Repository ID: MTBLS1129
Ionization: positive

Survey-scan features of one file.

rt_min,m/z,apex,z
6.39,547.234,1.3e4,1
6.39,531.266,1.1e4,1
6.39,123.040,7.9e3,-
6.39,167.012,7.3e3,-
6.39,112.978,5.7e3,-
6.39,156.041,4.8e3,-
6.40,214.918,2.1e4,1
6.40,142.976,1.8e4,-
6.40,84.960,1.7e4,-
6.40,399.769,6.3e3,-
6.40,184.003,6.1e3,-
6.40,255.945,5.4e3,-
6.40,143.996,9.4e3,-
6.40,303.231,5.2e3,-
6.41,214.090,3.2e4,-
6.41,124.086,2.5e4,-
6.41,128.019,4.6e3,-
6.42,158.028,1.8e4,-
6.42,110.009,9.2e3,1
6.42,81.521,1.6e4,-
6.42,572.370,9.2e3,-
6.43,90.507,1.1e4,-
6.43,316.230,6.4e3,-
6.43,284.330,1.3e4,-
6.44,260.133,2.0e4,-
6.44,279.092,9.7e3,-
6.44,314.643,7.1e3,2
6.44,278.604,5.3e3,-
6.44,536.228,4.7e3,-
6.44,480.530,6.3e4,1
6.44,518.258,5.1e4,-
6.44,629.314,1.9e4,-
6.44,322.631,1.9e4,2
6.44,480.705,1.6e4,-
6.44,623.297,1.3e4,1
6.44,251.642,1.1e4,2
6.44,331.126,5.2e3,-
6.44,301.607,4.6e3,2
6.45,520.308,6.3e4,2
6.45,498.230,1.0e4,-
6.45,512.315,8.0e3,2
6.45,308.294,7.2e3,1
6.45,544.757,7.0e3,-
6.45,644.261,5.2e3,-
6.45,606.307,6.4e4,1
6.45,544.576,5.5e4,1
6.45,485.265,4.7e4,1
6.45,561.310,1.4e4,1
6.45,422.301,7.5e3,1
6.45,590.328,6.8e3,1
6.45,552.318,6.1e3,2
6.46,478.277,4.9e4,2
6.46,372.345,8.9e3,1
6.46,528.363,8.2e3,1
6.46,470.288,5.6e3,2
6.46,373.872,5.3e3,3
6.46,272.666,4.5e4,2
6.46,955.550,2.7e4,1
6.46,239.636,1.7e4,-
6.46,510.287,1.1e4,2
6.46,518.775,9.5e3,-
6.46,801.997,7.6e3,2
6.46,282.652,7.4e3,2
6.46,917.593,7.2e3,1
6.46,271.650,5.3e3,-
6.46,290.639,5.0e3,2
6.46,757.924,4.7e3,2
6.47,625.453,2.4e4,1
6.47,533.841,8.6e3,-
6.47,770.961,7.4e3,2
6.47,426.568,6.7e3,-
6.47,240.099,6.1e3,-
6.47,240.622,5.2e3,-
6.47,524.022,6.4e4,-
6.47,997.590,6.3e4,1
6.47,491.311,3.7e4,2
6.47,524.157,2.8e4,-
6.47,508.286,1.4e4,2
6.47,526.887,1.2e4,-
6.47,477.780,1.1e4,-
6.47,981.614,8.9e3,1
6.47,759.973,7.4e3,2
6.47,499.530,7.3e3,-
6.47,998.090,6.0e3,1
6.47,787.603,4.5e3,1
6.48,875.584,5.9e4,1
6.48,420.288,5.9e4,1
6.48,284.295,5.0e4,1
6.48,717.944,4.9e4,2
6.48,417.236,4.0e4,1
6.48,456.219,3.8e4,-
6.48,364.260,3.0e4,1
6.48,438.893,2.4e4,-
6.48,736.917,2.1e4,2
6.48,460.500,1.8e4,-
6.48,184.072,1.8e4,-
6.48,440.996,1.7e4,-
6.48,870.489,1.6e4,1
6.48,449.785,1.6e4,1
6.48,694.888,1.5e4,2
6.48,441.193,1.2e4,-
6.48,442.535,1.1e4,-
6.48,728.933,1.0e4,2
6.48,660.531,8.8e3,1
6.48,956.060,8.1e3,2
6.48,509.286,7.3e3,2
6.48,459.258,7.3e3,-
6.48,709.953,7.0e3,2
6.48,852.479,7.0e3,1
6.48,919.550,5.7e3,1
6.48,895.061,5.2e3,-
6.48,439.943,3.8e4,-
6.48,474.229,2.3e4,-
6.48,482.583,1.8e4,-
6.48,897.558,1.6e4,1
6.48,251.149,1.4e4,-
6.48,494.219,1.3e4,-
6.48,395.256,1.3e4,1
6.48,468.256,7.9e3,2
6.48,931.497,7.1e3,1
6.48,914.035,6.6e3,-
6.48,675.911,6.0e3,2
6.48,415.193,5.9e3,-
6.48,719.442,4.6e3,-
6.49,479.301,1.8e4,2
6.49,476.747,1.6e4,-
6.49,230.638,1.4e4,2
6.49,521.326,9.8e3,2
6.49,435.230,8.2e3,-
6.49,478.287,4.2e4,2
6.49,260.658,3.3e4,2
6.49,506.274,1.1e4,-
6.49,247.630,1.0e4,-
6.49,451.211,8.8e3,1
6.49,345.167,4.7e3,-
6.50,520.317,2.0e4,2
6.50,480.741,1.7e4,-
6.50,486.269,5.6e3,-
6.50,470.300,5.1e3,2
6.50,257.601,1.0e4,-
6.50,539.238,8.6e3,-
6.51,280.096,6.3e3,-
6.52,564.295,8.3e3,1
6.52,594.353,6.4e4,1
6.52,548.370,4.6e4,1
6.52,570.353,1.4e4,1
6.52,629.314,1.1e4,1
6.52,327.290,7.4e3,-
6.52,301.625,4.9e3,-
6.53,305.662,2.3e4,2
6.53,300.991,6.3e3,-
6.53,267.648,4.9e3,-
6.53,808.582,4.6e3,1
6.53,444.331,1.4e4,-
6.54,533.341,9.6e3,-
6.54,363.319,5.8e3,-
6.54,532.355,3.8e4,-
6.55,274.656,2.5e4,-
6.55,406.279,2.0e4,1
6.55,361.234,1.5e4,-
6.55,259.150,4.6e3,-
6.55,468.309,3.1e4,1
6.55,489.280,3.1e4,1
6.55,399.176,9.6e3,-
6.56,411.094,8.5e3,1
6.56,637.265,7.6e3,1
6.56,319.136,5.8e3,2
6.57,405.260,2.1e4,-
6.57,581.304,1.0e4,1
6.57,97.992,1.9e4,-
6.57,342.336,1.3e4,-
6.57,533.387,7.2e3,-
6.57,621.296,7.0e3,1
6.58,275.158,7.1e3,-
6.58,453.375,6.7e3,-
6.58,184.003,5.9e3,-
6.58,452.373,2.7e4,1
6.58,81.521,1.5e4,-
6.59,524.297,2.4e4,1
6.59,112.978,5.9e3,-
6.59,326.378,6.2e3,1
6.60,156.041,4.5e3,-
6.62,512.305,6.9e3,-
6.62,501.229,5.9e3,-
6.62,565.252,5.2e3,1
6.62,507.332,1.5e4,-
6.62,270.609,7.7e3,-
6.62,440.408,6.7e3,1
6.62,441.208,5.8e3,1
6.62,565.259,4.9e3,1
6.62,520.235,4.5e3,1
6.63,502.260,4.4e4,1
6.63,532.382,2.8e4,-
6.63,464.703,1.9e4,1
6.63,414.357,1.5e4,1
6.63,483.287,1.1e4,2
6.63,243.647,1.0e4,1
6.63,482.234,9.7e3,-
6.63,443.247,8.7e3,-
6.63,310.311,4.9e3,-
